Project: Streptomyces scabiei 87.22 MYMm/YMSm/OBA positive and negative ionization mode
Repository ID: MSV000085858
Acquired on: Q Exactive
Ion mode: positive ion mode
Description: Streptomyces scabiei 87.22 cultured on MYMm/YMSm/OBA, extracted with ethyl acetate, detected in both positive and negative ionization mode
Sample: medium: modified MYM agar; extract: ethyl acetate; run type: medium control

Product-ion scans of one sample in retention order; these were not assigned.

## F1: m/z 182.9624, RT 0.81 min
105.004 6
116.988 7
134.999 100
144.983 8
153.009 66
162.994 95
172.978 10

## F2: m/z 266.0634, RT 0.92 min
104.107 100
147.005 14
191.989 9
201.973 7
218.983 11
219.984 54
243.001 6
266.063 86

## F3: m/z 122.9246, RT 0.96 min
82.014 21
94.930 10
100.025 100
105.004 5
118.035 35
122.925 12

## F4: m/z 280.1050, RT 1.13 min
81.035 1
85.030 1
86.098 1
97.030 6
104.109 6
109.030 1
127.041 1
136.063 27
136.077 5
219.057 3
220.060 5
221.018 8
244.083 2
262.093 15
280.103 100

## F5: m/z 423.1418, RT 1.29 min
70.066 4
88.076 5
181.108 4
210.079 31
211.083 15
212.074 100
213.078 13
214.079 22

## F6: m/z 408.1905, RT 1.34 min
98.061 4
139.098 27
140.102 15
181.108 100
182.112 95
199.119 23
200.122 21
210.079 30
284.010 10

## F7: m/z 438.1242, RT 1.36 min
112.051 30
113.054 8
210.079 100
211.082 5
229.129 8
266.037 18
284.047 12

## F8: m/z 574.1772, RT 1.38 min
144.993 9
185.042 9
186.045 4
203.053 20
204.056 9
232.061 100
233.064 60
365.105 41
366.109 59

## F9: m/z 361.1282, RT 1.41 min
152.057 97
153.041 5
210.079 100
212.074 11

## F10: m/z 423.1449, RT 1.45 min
70.066 4
88.076 6
125.007 4
210.079 40
211.083 16
212.074 100
213.077 13
213.124 4
214.079 22
214.107 4

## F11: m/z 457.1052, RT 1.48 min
112.051 9
144.993 13
210.079 6
232.061 22
248.035 100
248.057 38
266.037 13
284.047 9

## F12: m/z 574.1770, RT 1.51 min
144.993 9
185.042 10
203.052 21
204.056 11
232.061 100
233.065 60
365.105 41
366.109 65

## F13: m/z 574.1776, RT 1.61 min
144.993 6
185.042 12
203.052 18
204.056 10
232.061 100
233.064 66
365.106 39
366.109 53

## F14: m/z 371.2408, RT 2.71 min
70.066 5
118.087 84
194.129 7
195.113 47
254.161 100
371.238 6

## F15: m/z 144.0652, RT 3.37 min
99.027 8
113.030 100
114.037 10
126.037 96

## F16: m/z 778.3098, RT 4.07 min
138.055 16
152.057 100
153.061 17
204.087 10
205.091 4

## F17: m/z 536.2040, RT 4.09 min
91.923 18
138.055 17
144.186 6
152.057 40
153.061 7
157.822 6
226.069 7
227.072 11
244.078 6
283.030 6
367.915 7
463.175 6
464.184 10
480.716 6
504.174 32
536.203 100

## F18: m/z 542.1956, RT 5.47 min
180.063 28
239.100 29
267.095 100

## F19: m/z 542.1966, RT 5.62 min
180.063 23
239.100 30
267.095 100

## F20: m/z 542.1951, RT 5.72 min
180.063 25
239.100 38
267.095 100
298.089 5

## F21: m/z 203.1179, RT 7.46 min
70.066 11
83.061 81
86.097 10
91.055 5
93.070 9
103.055 5
109.076 9
116.071 5
121.065 100
127.087 6
132.102 4
153.102 7
159.092 6
185.107 9
203.116 65

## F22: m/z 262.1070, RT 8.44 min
81.070 19
95.086 4
120.081 5
121.065 5
122.027 5
123.117 7
136.061 15
141.127 8
148.039 5
160.075 4
176.071 14
188.107 9
216.102 50
244.097 100
262.105 55

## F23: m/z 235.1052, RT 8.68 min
121.065 4
160.063 12
206.084 81
207.092 100
217.097 6

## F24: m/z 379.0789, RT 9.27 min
139.084 19
170.048 24
171.056 100
196.095 6
267.131 11
299.103 9
305.081 6
332.083 15
333.075 11
361.071 6
379.080 94

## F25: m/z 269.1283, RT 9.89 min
79.055 49
81.070 64
83.050 18
84.045 23
86.097 16
91.055 39
93.070 79
95.050 24
95.086 34
105.070 32
107.049 26
107.086 57
108.045 100
109.101 17
117.070 33
120.081 94
121.101 49
131.086 65
133.065 30
133.101 17
135.081 16
140.034 16
149.096 73
149.132 26
159.080 26
159.117 18
177.091 39
184.076 92
185.084 32
186.091 19
205.170 19
213.112 16
223.087 18
226.123 22
241.097 68
251.119 26

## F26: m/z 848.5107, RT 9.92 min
70.066 3
81.071 2
84.081 3
86.097 4
126.027 2
126.056 3
146.974 2
188.925 2
191.068 3
221.116 3
249.110 4
265.142 8
293.136 5
301.105 5
311.148 3
335.949 2
337.127 4
387.287 5
466.205 4
487.338 5
515.340 3
549.385 3
577.391 4
595.402 6
611.430 4
629.437 7
639.424 4
647.450 11
657.428 3
675.439 5
688.420 3
719.438 3
743.440 2
812.504 3
830.502 17
848.513 100

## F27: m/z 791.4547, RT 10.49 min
86.097 9
93.071 4
95.086 4
105.071 4
107.086 5
119.086 4
130.087 4
343.225 5
427.282 16
445.291 11
659.410 6
729.326 5
729.455 100
791.454 77

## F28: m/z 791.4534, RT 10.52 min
84.081 4
86.097 7
93.071 4
95.086 4
107.086 4
357.241 6
427.281 16
445.293 10
659.411 6
729.454 100
773.446 7
791.455 77

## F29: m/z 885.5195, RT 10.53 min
70.066 5
81.071 8
88.998 5
93.070 6
95.086 5
98.050 4
158.055 5
161.097 5
172.035 5
174.050 100
175.053 13
201.049 5
202.045 19
213.037 43
214.044 41
215.048 8
215.179 4
283.164 37
284.168 19
291.715 5
312.859 5
371.041 4
493.295 5
496.701 5
539.145 5
564.430 5
678.462 10
885.513 97

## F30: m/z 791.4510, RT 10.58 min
72.081 5
84.082 4
86.097 9
95.086 5
107.086 4
357.243 5
427.283 15
445.291 9
457.402 5
659.413 5
729.454 100
773.444 9
791.455 72

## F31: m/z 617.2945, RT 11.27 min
84.081 2
93.071 2
120.081 1
133.101 2
178.084 5
188.068 5
206.079 3
224.089 11
277.152 7
287.136 3
305.146 2
323.158 34
424.220 5
452.217 2
470.226 34
498.147 4
499.153 14
558.167 20
617.291 100

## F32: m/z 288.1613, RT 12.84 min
95.086 1
106.066 2
165.070 1
167.073 2
168.081 1
180.081 4
181.085 4
182.096 10
183.104 14
196.113 1
197.108 3
270.228 1
273.138 1
288.162 100

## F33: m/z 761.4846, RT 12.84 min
237.110 27
238.113 11
239.116 4
516.340 5
517.340 6
631.414 6
699.447 5
701.450 64
713.444 6
719.498 30
731.456 6
745.457 100

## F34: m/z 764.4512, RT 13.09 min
78.051 4
84.936 5
84.941 5
84.945 6
87.045 11
89.060 7
237.109 15
238.114 7
632.413 9
658.478 5
700.451 10
701.449 6
702.454 100
720.478 16
746.456 40

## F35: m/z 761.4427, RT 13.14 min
77.940 5
237.110 12
631.410 8
699.444 5
701.451 100
719.487 11
745.456 29

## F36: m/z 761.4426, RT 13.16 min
77.940 4
237.110 12
631.411 10
699.444 5
700.448 5
701.451 100
719.486 12
745.454 36

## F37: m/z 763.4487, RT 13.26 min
237.109 12
631.409 7
699.439 4
700.448 5
701.451 100
719.483 10
745.451 70

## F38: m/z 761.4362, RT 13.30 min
77.940 4
237.110 16
631.409 9
699.442 5
700.448 5
701.452 100
719.475 9
745.451 96

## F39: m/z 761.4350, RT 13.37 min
77.940 4
237.110 13
238.113 5
631.410 7
699.443 6
700.446 4
701.451 91
745.313 5
745.450 100

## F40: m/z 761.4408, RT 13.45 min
77.940 5
237.110 11
238.113 5
587.417 6
631.405 5
657.460 9
699.442 7
701.451 100
719.462 5
745.449 62
